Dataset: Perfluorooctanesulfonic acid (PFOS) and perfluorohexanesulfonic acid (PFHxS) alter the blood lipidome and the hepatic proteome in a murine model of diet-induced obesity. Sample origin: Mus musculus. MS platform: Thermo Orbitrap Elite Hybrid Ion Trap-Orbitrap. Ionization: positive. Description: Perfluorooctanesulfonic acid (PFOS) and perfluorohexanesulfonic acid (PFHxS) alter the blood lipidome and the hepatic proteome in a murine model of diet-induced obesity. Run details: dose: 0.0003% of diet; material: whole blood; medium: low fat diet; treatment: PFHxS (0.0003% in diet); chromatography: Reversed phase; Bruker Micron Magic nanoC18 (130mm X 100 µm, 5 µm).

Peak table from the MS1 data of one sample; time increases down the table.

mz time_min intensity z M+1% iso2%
731.713 3.57 1.1e3 - - -
420.784 3.57 9.5e2 - - -
406.924 3.57 8.7e2 - - -
384.833 3.57 7.6e2 - - -
957.806 3.57 7.1e2 - - -
655.122 3.57 6.3e2 - - -
521.118 3.60 1.2e3 - - -
1334.346 3.60 7.3e2 - - -
670.174 3.69 7.1e2 - - -
653.143 3.78 8.4e2 - - -
413.266 3.80 1.2e3 - - -
725.164 3.85 7.4e2 - - -
430.888 3.87 6.3e3 1 12 77
428.891 3.87 3.0e3 - - -
434.882 3.87 2.2e3 - - -
376.259 3.87 1.8e3 - - -
436.890 3.87 1.4e3 - - -
454.901 3.87 1.4e3 - - -
424.897 3.87 1.1e3 - - -
962.763 3.87 9.9e2 - - -
508.083 3.87 7.8e2 - - -
459.172 3.90 8.9e2 - - -
452.871 3.90 6.1e2 - - -
430.914 3.92 7.1e2 - - -
430.853 3.95 8.1e2 - - -
464.150 3.95 6.1e2 - - -
425.287 4.00 1.4e3 - - -
393.297 4.00 1.2e3 - - -
358.070 4.00 7.8e2 - - -
373.104 4.05 1.4e3 - - -
392.288 4.07 9.9e2 - - -
759.222 4.09 1.2e3 - - -
607.210 4.13 8.2e2 1 57 -
982.584 4.13 6.3e2 - - -
447.123 4.16 3.0e3 - - -
375.053 4.20 9.8e2 - - -
550.217 4.20 9.4e2 - - -
443.141 4.20 8.3e2 - - -
505.087 4.23 6.2e3 - - -
527.069 4.23 1.4e3 - - -
375.095 4.23 8.7e2 - - -
654.125 4.26 8.1e2 - - -
684.203 4.29 7.7e3 1 47 -
541.121 4.29 6.3e3 - - -
758.222 4.29 2.1e3 - - -
465.143 4.29 1.2e3 - - -
687.200 4.29 1.1e3 - - -
615.139 4.31 2.0e3 - - -
543.117 4.31 1.8e3 - - -
689.158 4.31 8.7e2 1 48 -
760.220 4.31 8.7e2 - - -
617.137 4.31 6.9e2 - - -
419.316 4.34 9.1e2 - - -
972.673 4.36 8.1e2 - - -
597.133 4.38 8.7e2 - - -
967.718 4.47 7.7e2 - - -
596.132 4.51 1.3e3 - - -
616.140 4.51 8.5e2 - - -
624.236 4.51 7.8e2 - - -
464.143 4.53 4.7e3 - - -
542.120 4.56 2.2e3 - - -
358.070 4.56 6.9e2 - - -
470.098 4.58 1.3e3 - - -
1072.307 4.63 1.8e4 1 103 88
850.251 4.63 1.1e4 1 72 60
1054.297 4.63 6.7e3 1 92 87
815.214 4.63 6.3e3 - - -
816.214 4.63 5.3e3 1 67 30
1146.326 4.63 5.0e3 1 106 89
1111.289 4.63 4.6e3 1 98 95
998.288 4.63 3.7e3 1 74 60
1220.344 4.63 3.6e3 1 91 78
1186.308 4.63 3.6e3 1 90 59
834.220 4.63 2.9e3 1 75 72
1185.308 4.63 2.7e3 - - -
963.252 4.63 2.6e3 - - -
964.252 4.63 2.6e3 1 75 52
924.270 4.63 2.5e3 1 66 68
1078.262 4.63 2.5e3 1 65 63
1077.262 4.63 2.3e3 - - -
889.233 4.63 2.1e3 1 85 59
855.206 4.63 2.1e3 1 57 -
776.232 4.63 1.7e3 1 51 -
702.214 4.63 1.2e3 - - -
595.137 4.63 1.2e3 - - -
523.114 4.63 8.8e2 - - -
908.238 4.63 8.8e2 1 78 -
547.118 4.63 8.4e2 - - -
737.730 4.70 8.6e2 - - -
982.584 4.70 8.6e2 - - -
612.825 4.70 6.3e2 - - -
878.599 4.70 6.0e2 - - -
742.685 4.73 1.1e3 - - -
376.260 4.83 8.8e2 - - -
736.669 4.85 7.2e2 - - -
622.736 4.91 1.2e3 - - -
977.629 4.91 9.3e2 - - -
758.650 4.91 8.0e2 - - -
617.780 4.99 9.1e2 - - -
1078.264 5.03 7.9e2 - - -
374.102 5.03 7.1e2 - - -
1072.307 5.05 5.8e3 1 90 -
360.032 5.05 8.6e2 1 38 -
638.701 5.05 7.7e2 - - -
529.073 5.12 6.8e2 - - -
522.113 5.15 9.8e2 - - -
430.888 5.18 7.6e3 - - -
432.885 5.18 6.0e3 - - -
428.891 5.18 3.9e3 - - -
434.882 5.18 3.1e3 - - -
452.870 5.18 1.4e3 - - -
454.868 5.18 1.1e3 - - -
1040.269 5.21 3.4e3 1 57 -
816.215 5.21 1.7e3 - - -
999.289 5.21 1.1e3 - - -
393.083 5.27 3.7e3 - - -
760.220 5.27 6.8e2 - - -
350.987 5.29 6.2e2 - - -
518.751 5.36 1.0e3 - - -
392.288 5.36 9.8e2 - - -
548.727 5.36 8.1e2 - - -
597.133 5.36 6.9e2 - - -
395.080 5.39 8.3e2 - - -
1004.566 5.39 6.9e2 - - -
696.664 5.39 6.9e2 - - -
674.682 5.41 7.2e2 - - -
658.672 5.43 1.0e3 - - -
668.676 5.43 6.0e2 - - -
1073.308 5.46 3.5e3 - - -
850.251 5.46 3.1e3 1 78 -
998.288 5.46 9.8e2 - - -
924.270 5.46 8.1e2 - - -
628.707 5.46 7.7e2 - - -
889.233 5.46 7.2e2 - - -
557.741 5.48 6.2e2 - - -
371.315 5.58 1.6e3 - - -
565.724 5.58 1.0e3 - - -
614.707 5.58 1.0e3 - - -
617.716 5.58 9.9e2 - - -
966.528 5.58 6.5e2 - - -
524.768 5.61 3.3e3 - - -
644.718 5.61 3.0e3 - - -
404.819 5.61 2.3e3 - - -
666.700 5.61 1.9e3 - - -
764.667 5.61 1.6e3 - - -
382.837 5.61 1.4e3 - - -
786.649 5.61 1.3e3 - - -
420.784 5.61 1.1e3 - - -
617.780 5.61 6.5e2 - - -
576.715 5.63 9.7e2 1 61 -
878.600 5.63 6.4e2 - - -
906.599 5.65 8.0e2 - - -
633.682 5.65 7.7e2 - - -
614.178 5.69 6.4e2 - - -
430.888 5.72 5.2e3 - - -
432.885 5.72 4.5e3 - - -
428.891 5.72 3.0e3 - - -
434.882 5.72 1.8e3 - - -
646.713 5.72 9.7e2 - - -
516.740 5.72 8.1e2 - - -
644.673 5.72 7.8e2 - - -
374.102 5.72 6.6e2 - - -
630.195 5.72 6.5e2 - - -
587.706 5.75 1.1e3 - - -
639.698 5.75 6.3e2 - - -
944.546 5.75 6.2e2 - - -
393.297 5.80 2.9e3 1 26 -
862.544 5.80 8.9e2 - - -
636.690 5.80 8.6e2 - - -
780.632 5.83 8.0e2 - - -
988.510 5.83 7.6e2 - - -
950.563 5.83 7.1e2 - - -
426.801 5.85 1.2e3 - - -
824.596 5.85 1.1e3 - - -
647.681 5.85 9.5e2 - - -
540.733 5.88 1.9e3 - - -
852.595 5.88 1.0e3 - - -
486.775 5.88 6.2e2 - - -
830.613 5.90 1.3e3 - - -
584.697 5.92 2.1e3 1 23 -
868.560 5.92 1.3e3 - - -
732.646 5.92 1.0e3 - - -
802.614 5.92 9.4e2 - - -
505.749 5.92 7.3e2 - - -
557.741 5.92 6.2e2 - - -
726.628 5.95 2.4e3 - - -
546.750 5.95 2.0e3 - - -
704.646 5.95 1.8e3 - - -
682.665 5.95 1.6e3 - - -
625.698 5.95 1.4e3 - - -
846.578 5.95 1.2e3 - - -
890.234 5.97 6.4e2 - - -
617.716 5.97 6.3e2 - - -
568.732 6.00 2.0e3 - - -
922.563 6.00 7.5e2 - - -
889.233 6.00 6.9e2 - - -
928.581 6.02 7.4e2 - - -
445.775 6.02 7.1e2 - - -
710.664 6.06 1.4e3 - - -
1075.308 6.06 1.3e3 - - -
808.631 6.06 1.1e3 - - -
577.680 6.06 8.9e2 - - -
579.723 6.06 8.1e2 - - -
719.611 6.06 6.9e2 - - -
1146.327 6.06 6.7e2 - - -
874.577 6.08 1.2e3 - - -
660.683 6.08 1.2e3 - - -
884.617 6.08 7.6e2 - - -
966.528 6.08 6.8e2 - - -
688.681 6.11 1.4e3 - - -
944.545 6.11 6.2e2 - - -
562.715 6.13 1.9e3 - - -
817.623 6.13 7.2e2 - - -
655.664 6.18 6.5e2 - - -
486.775 6.18 6.3e2 - - -
356.073 6.23 2.2e3 - - -
586.693 6.23 6.1e2 - - -
430.888 6.28 7.4e3 1 10 76
428.891 6.28 3.0e3 - - -
434.882 6.28 2.8e3 - - -
452.870 6.28 1.4e3 - - -
454.867 6.28 1.0e3 - - -
805.711 6.28 6.8e2 - - -
436.879 6.28 6.7e2 - - -
447.123 6.35 1.8e3 - - -
448.783 6.42 2.2e3 - - -
578.741 6.42 1.6e3 - - -
1038.271 6.42 1.5e3 - - -
500.804 6.42 8.0e2 - - -
622.735 6.47 6.3e2 - - -
578.802 6.57 1.2e3 - - -
442.766 6.57 1.1e3 - - -
527.744 6.57 7.9e2 - - -
720.672 6.57 7.3e2 - - -
793.797 6.57 6.6e2 - - -
566.828 6.60 1.3e3 - - -
572.784 6.60 1.1e3 - - -
420.784 6.60 9.3e2 - - -
601.088 6.60 8.2e2 - - -
465.143 6.60 8.1e2 - - -
430.853 6.60 6.4e2 - - -
447.123 6.66 2.0e3 - - -
808.631 6.68 6.6e2 - - -
443.141 6.68 6.5e2 - - -
358.071 6.68 6.1e2 - - -
596.133 6.71 9.0e2 1 42 -
714.716 6.71 7.8e2 - - -
726.689 6.74 1.0e3 - - -
663.719 6.74 7.3e2 - - -
675.692 6.77 1.1e3 - - -
811.607 6.77 8.1e2 - - -
851.252 6.77 7.1e2 - - -
653.143 6.77 6.8e2 - - -
550.217 6.77 6.4e2 - - -
584.758 6.79 1.1e3 - - -
511.779 6.79 7.3e2 - - -
728.625 6.79 6.7e2 - - -
356.073 6.88 2.8e3 - - -
533.761 6.88 8.5e2 - - -
362.025 6.88 7.0e2 - - -
475.004 6.88 6.4e2 - - -
852.596 6.90 6.2e2 - - -
428.891 6.93 3.5e3 - - -
434.882 6.93 2.9e3 - - -
452.870 6.93 1.4e3 - - -
430.888 6.95 6.7e3 1 12 94
669.675 6.95 1.2e3 - - -
669.736 6.95 1.1e3 - - -
748.757 6.97 6.8e2 - - -
720.733 7.05 8.7e2 - - -
590.714 7.10 2.4e3 - - -
856.708 7.10 6.6e2 - - -
582.103 7.10 6.2e2 - - -
430.888 7.15 9.5e3 - - -
432.885 7.15 7.6e3 - - -
428.891 7.15 4.3e3 - - -
434.882 7.15 2.9e3 - - -
799.693 7.15 7.8e2 - - -
805.650 7.28 6.7e2 - - -
454.867 7.41 1.6e3 - - -
456.864 7.41 7.3e2 - - -
392.288 7.41 6.1e2 - - -
452.870 7.44 1.6e3 - - -
601.088 7.44 6.1e2 - - -
447.123 7.47 2.1e3 - - -
670.175 7.47 6.3e2 - - -
560.872 7.47 6.2e2 - - -
428.891 7.50 3.1e3 - - -
708.759 7.50 8.3e2 - - -
929.712 7.50 7.9e2 - - -
1073.308 7.52 1.4e3 - - -
1039.269 7.52 1.2e3 1 47 -
618.738 7.52 7.1e2 - - -
743.194 7.52 6.9e2 - - -
941.685 7.55 8.0e2 - - -
418.033 7.55 6.6e2 - - -
391.284 7.64 1.4e3 - - -
715.781 7.67 6.9e2 - - -
743.194 7.86 6.1e2 - - -
929.712 7.89 6.2e2 - - -
1038.272 7.94 6.6e2 - - -
430.888 8.01 6.0e3 - - -
432.885 8.01 4.8e3 - - -
434.882 8.01 2.0e3 - - -
754.713 8.01 7.3e2 - - -
799.754 8.06 1.2e3 - - -
454.867 8.15 1.3e3 - - -
844.735 8.22 6.3e2 - - -
941.685 8.22 6.1e2 - - -
1037.270 8.30 1.9e3 1 91 105
817.213 8.30 8.0e2 - - -
434.882 8.32 3.5e3 - - -
452.870 8.32 2.3e3 - - -
454.867 8.32 1.9e3 - - -
456.865 8.32 7.4e2 - - -
742.740 8.32 6.0e2 - - -
356.073 8.34 2.4e3 - - -
560.871 8.34 1.6e3 - - -
572.784 8.34 9.6e2 - - -
430.853 8.34 7.5e2 - - -
929.712 8.34 6.8e2 - - -
419.316 8.34 6.3e2 - - -
566.828 8.37 1.6e3 - - -
436.870 8.37 1.3e3 - - -
476.842 8.37 7.8e2 - - -
760.822 8.37 7.6e2 - - -
754.805 8.37 7.2e2 - - -
601.088 8.37 6.3e2 - - -
369.122 8.43 7.0e2 - - -
721.738 8.43 6.6e2 - - -
443.141 8.50 7.7e2 - - -
546.750 8.50 7.5e2 - - -
1104.771 8.55 6.4e2 - - -
805.711 8.57 7.4e2 - - -
430.888 8.62 9.2e3 1 9 77
428.891 8.62 4.2e3 - - -
663.779 8.62 1.1e3 - - -
1116.745 8.65 8.7e2 - - -
748.756 8.65 8.4e2 - - -
663.718 8.65 6.6e2 - - -
935.729 8.67 7.9e2 - - -
816.215 8.70 7.2e2 - - -
856.708 8.70 6.3e2 - - -
470.099 8.72 6.1e2 - - -
452.870 8.75 2.8e3 - - -
454.867 8.75 2.6e3 - - -
436.879 8.75 8.3e2 - - -
582.103 8.77 6.6e2 - - -
986.727 8.81 6.8e2 - - -
1201.662 8.81 6.2e2 - - -
981.714 8.81 6.1e2 - - -
612.782 8.83 8.4e2 - - -
475.003 8.87 7.2e2 - - -
1014.750 8.87 6.6e2 - - -
743.193 8.91 6.4e2 - - -
1110.727 8.93 6.5e2 - - -
470.850 8.95 6.9e2 - - -
430.888 9.00 8.0e3 - - -
428.891 9.00 4.4e3 - - -
456.864 9.00 1.2e3 - - -
760.762 9.03 7.7e2 - - -
902.753 9.05 7.5e2 - - -
432.885 9.08 6.2e3 - - -
527.804 9.13 9.1e2 - - -
794.802 9.13 6.6e2 - - -
442.827 9.13 6.4e2 - - -
584.697 9.15 6.9e2 - - -
748.756 9.18 7.9e2 - - -
986.726 9.18 7.7e2 - - -
844.734 9.20 7.0e2 - - -
618.830 9.22 1.0e3 - - -
1072.309 9.22 7.9e2 - - -
766.779 9.22 7.4e2 - - -
374.102 9.22 7.2e2 - - -
630.803 9.22 6.8e2 - - -
787.780 9.27 1.2e3 - - -
981.774 9.27 7.4e2 - - -
793.737 9.30 8.9e2 - - -
736.783 9.30 6.6e2 - - -
980.770 9.35 1.1e3 - - -
1110.788 9.35 9.5e2 - - -
1144.709 9.35 7.4e2 - - -
1065.748 9.40 9.9e2 - - -
521.848 9.42 1.3e3 - - -
878.775 9.42 9.3e2 - - -
1195.706 9.42 7.2e2 - - -
1111.732 9.42 6.6e2 - - -
850.751 9.45 9.3e2 - - -
793.797 9.47 1.8e3 - - -
844.794 9.47 1.5e3 - - -
664.783 9.47 6.8e2 - - -
436.879 9.47 6.6e2 - - -
470.851 9.47 6.1e2 - - -
365.105 9.49 3.3e3 - - -
974.753 9.49 1.2e3 - - -
456.865 9.49 9.5e2 - - -
736.843 9.49 9.4e2 - - -
1104.771 9.49 8.2e2 - - -
657.762 9.49 8.2e2 - - -
715.781 9.49 7.9e2 - - -
